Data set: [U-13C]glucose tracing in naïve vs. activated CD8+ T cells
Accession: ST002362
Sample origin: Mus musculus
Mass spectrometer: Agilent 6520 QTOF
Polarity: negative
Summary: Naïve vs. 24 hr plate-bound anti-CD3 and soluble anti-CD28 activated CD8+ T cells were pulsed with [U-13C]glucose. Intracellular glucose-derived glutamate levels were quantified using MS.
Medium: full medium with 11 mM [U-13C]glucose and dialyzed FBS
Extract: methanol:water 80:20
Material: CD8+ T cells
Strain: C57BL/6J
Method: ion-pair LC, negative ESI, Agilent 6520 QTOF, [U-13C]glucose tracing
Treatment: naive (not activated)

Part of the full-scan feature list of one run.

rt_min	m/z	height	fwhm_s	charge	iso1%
6.46	532.842	7.9e3	4	-	-
6.46	600.828	6.2e3	4	-	-
6.46	742.770	4.2e3	4	-	-
6.46	464.854	8.0e3	4	-	-
6.47	606.798	5.4e3	4	-	-
6.47	105.038	5.6e3	3	-	-
6.47	184.072	5.2e3	3	-	-
6.47	74.024	4.8e3	3	-	-
6.47	61.021	4.8e3	3	-	-
6.48	185.076	8.6e4	3	-	-
6.48	231.081	3.4e4	3	1	2
6.48	118.041	1.4e4	3	-	-
6.48	123.048	1.2e4	3	-	-
6.48	167.065	1.1e4	3	-	-
6.48	1033.988	9.1e3	9	-	-
6.48	396.867	7.7e3	4	-	-
6.48	149.055	6.2e3	3	-	-
6.48	92.034	2.4e4	3	-	-
6.48	328.879	8.5e3	4	-	-
6.49	299.069	6.1e4	3	1	3
6.49	470.821	6.7e3	4	-	-
6.49	544.774	5.3e3	3	-	-
6.49	232.944	1.4e4	5	-	-
6.49	352.903	8.3e3	4	-	-
6.49	374.887	5.5e3	5	-	-
6.49	732.722	4.3e3	3	-	-
6.50	306.899	9.3e3	4	-	-
6.50	680.750	5.0e3	4	-	-
6.50	164.957	5.0e4	5	1	2
6.50	221.053	3.9e4	3	-	-
6.50	223.050	1.3e4	3	-	-
6.50	426.856	8.6e3	3	-	-
6.50	642.750	8.4e3	2	-	-
6.50	538.808	8.0e3	4	-	-
6.50	448.840	7.3e3	3	-	-
6.50	522.793	7.2e3	3	-	-
6.50	784.693	5.1e3	2	-	-
6.50	710.738	4.4e3	2	-	-
6.50	904.654	3.7e3	2	-	-
6.51	620.768	1.4e4	2	1	4
6.51	500.809	1.1e4	2	-	-
6.51	762.709	1.0e4	2	-	-
6.51	404.874	7.6e3	3	-	-
6.51	658.767	6.5e3	3	-	-
6.51	882.671	4.7e3	2	-	-
6.51	609.779	4.4e3	1	-	-
6.51	549.798	4.4e3	2	-	-
6.51	284.915	2.2e4	4	-	-
6.51	598.787	2.0e4	2	-	-
6.51	478.828	1.5e4	2	-	-
6.51	740.726	1.1e4	2	-	-
6.51	358.869	1.0e4	3	-	-
6.51	860.684	5.5e3	1	-	-
6.51	266.905	5.0e3	4	-	-
6.51	669.758	3.9e3	1	-	-
6.51	718.745	1.4e4	2	-	-
6.51	838.704	8.3e3	2	-	-
6.51	587.796	6.7e3	2	-	-
6.51	527.817	6.3e3	1	-	-
6.51	707.756	4.9e3	2	-	-
6.51	647.776	4.7e3	1	-	-
6.51	318.876	4.6e3	4	-	-
6.51	958.662	4.2e3	2	-	-
6.51	767.733	4.0e3	2	-	-
6.52	198.918	2.4e4	3	-	-
6.52	936.681	1.0e4	3	1	11
6.52	636.785	8.5e3	3	-	-
6.52	516.826	7.3e3	3	-	-
6.52	1056.640	5.8e3	2	-	-
6.52	756.743	5.7e3	3	-	-
6.52	876.702	4.8e3	3	-	-
6.52	996.659	4.6e3	3	1	18
6.52	216.928	7.8e4	3	-	-
6.52	576.805	4.5e4	3	-	-
6.52	336.887	4.4e4	3	-	-
6.52	696.764	3.5e4	3	-	-
6.52	456.846	3.2e4	3	-	-
6.52	816.722	2.0e4	3	-	-
6.52	625.794	1.3e4	2	1	12
6.52	685.774	1.1e4	2	-	-
6.52	565.814	1.1e4	2	1	11
6.52	745.753	1.1e4	2	1	15
6.52	805.732	9.1e3	2	-	-
6.52	865.711	8.2e3	2	1	14
6.52	925.692	8.0e3	2	1	17
6.52	985.671	6.4e3	2	1	20
6.52	1045.649	5.0e3	2	-	-
6.53	314.906	8.5e4	2	-	-
6.53	554.823	5.4e4	2	1	2
6.53	434.864	5.4e4	2	-	-
6.53	78.959	5.2e4	3	-	-
6.53	674.783	4.2e4	2	1	5
6.53	794.741	3.0e4	2	1	6
6.53	914.700	2.1e4	2	1	7
6.53	614.804	1.8e4	2	1	10
6.53	734.761	1.5e4	2	1	12
6.53	854.721	1.2e4	2	1	14
6.53	1034.659	1.1e4	2	1	12
6.53	974.680	9.6e3	2	1	13
6.53	663.792	9.2e3	2	-	-
6.53	723.771	8.8e3	2	1	14
6.53	783.752	8.7e3	2	-	-
6.53	843.731	8.5e3	2	1	17
6.53	903.709	7.3e3	2	-	-
6.53	603.813	7.2e3	1	1	10
6.53	296.895	6.5e3	2	-	-
6.53	1154.615	6.0e3	2	1	14
6.53	412.883	5.5e3	2	-	-
6.53	1017.975	5.5e3	2	1	17
6.53	1094.639	5.4e3	2	1	15
6.53	963.689	5.4e3	2	-	-
6.53	947.358	4.3e3	2	-	-
6.53	892.719	4.3e3	1	-	-
6.53	987.345	4.1e3	1	-	-
6.53	1023.668	3.9e3	1	-	-
6.53	1083.650	3.6e3	1	-	-
6.53	96.970	3.1e5	4	1	0
6.53	194.947	2.6e5	1	1	0
6.53	176.936	1.4e5	1	-	-
6.53	210.962	1.6e4	2	-	-
6.54	191.019	1.3e4	2	1	10
6.55	179.055	4.0e3	5	-	-
6.55	538.807	3.8e3	4	-	-
6.55	860.686	3.7e3	3	-	-
6.56	620.768	7.4e3	4	-	-
6.56	740.728	6.9e3	3	-	-
6.56	500.810	7.1e3	3	-	-
6.56	380.851	3.8e3	3	-	-
6.57	299.069	2.7e4	2	1	4
6.57	446.976	6.6e3	3	-	-
6.57	642.752	4.1e3	3	-	-
6.57	124.007	4.0e3	6	-	-
6.57	522.793	3.6e3	3	-	-
6.57	283.054	3.9e5	4	1	1
6.57	231.081	3.4e4	3	-	-
6.57	379.145	2.9e4	2	-	-
6.57	282.050	2.2e4	4	-	-
6.57	762.709	5.6e3	3	-	-
6.57	184.073	5.2e3	3	-	-
6.57	74.024	4.0e3	3	-	-
6.57	221.053	3.7e5	3	-	-
6.57	223.050	1.2e5	3	-	-
6.57	185.076	9.2e4	3	-	-
6.57	92.034	2.5e4	3	-	-
6.57	118.041	1.2e4	3	-	-
6.57	123.048	1.1e4	3	-	-
6.57	167.065	1.1e4	3	-	-
6.57	378.146	9.8e3	3	-	-
6.57	222.049	8.5e3	3	-	-
6.57	149.054	6.0e3	3	-	-
6.58	220.049	2.1e4	3	-	-
6.58	61.021	5.5e3	3	-	-
6.58	105.038	5.3e3	3	-	-
6.61	794.741	3.8e3	4	1	10
6.62	955.972	6.2e3	15	1	20
6.62	154.928	4.4e3	5	-	-
6.63	210.962	6.4e3	4	-	-
6.65	191.019	1.5e4	6	-	-
6.67	505.923	5.6e3	3	-	-
6.67	244.022	4.6e4	3	1	10
6.67	266.004	3.4e4	3	1	9
6.67	1033.988	1.3e4	8	1	24
6.67	385.963	1.1e4	3	-	-
6.67	128.035	1.1e4	2	-	-
6.67	337.061	5.5e3	2	1	19
6.67	407.945	5.0e3	3	-	-
6.67	457.020	3.9e3	2	1	22
6.68	146.046	3.9e5	3	1	8
6.68	315.080	2.1e4	2	1	18
6.68	102.056	7.9e3	2	1	10
6.68	287.986	7.5e3	3	-	-
6.68	214.032	5.4e3	3	1	14
6.69	130.050	1.1e4	3	1	7
6.70	306.077	1.3e5	2	1	15
6.70	328.058	6.0e3	2	1	18
6.70	545.993	5.8e3	2	1	17
6.70	448.017	4.4e3	2	1	20
6.70	426.035	1.6e4	2	1	18
6.71	382.074	1.6e4	2	1	21
6.74	118.051	1.6e4	2	-	-
6.74	238.010	7.0e3	3	-	-
6.74	216.027	6.1e3	2	-	-
6.76	154.928	4.2e3	7	-	-
6.77	164.956	1.3e4	8	-	-
6.80	112.986	2.6e5	28	1	2
6.83	191.019	1.0e4	11	1	11
6.85	251.989	2.6e4	6	1	10
6.85	364.118	8.1e3	2	1	21
6.85	371.948	7.7e3	6	-	-
6.86	132.030	6.9e5	3	1	9
6.86	287.050	6.2e4	3	1	17
6.86	88.040	1.3e4	3	1	9
6.86	115.003	1.0e4	3	1	7
6.86	442.069	5.4e3	3	1	32
6.86	428.991	4.0e3	4	1	17
6.87	230.007	2.1e4	4	1	11
6.87	407.008	1.0e4	4	1	19
6.87	309.031	4.6e3	4	-	-
6.89	200.017	4.1e3	6	-	-
6.92	78.959	9.9e3	6	-	-
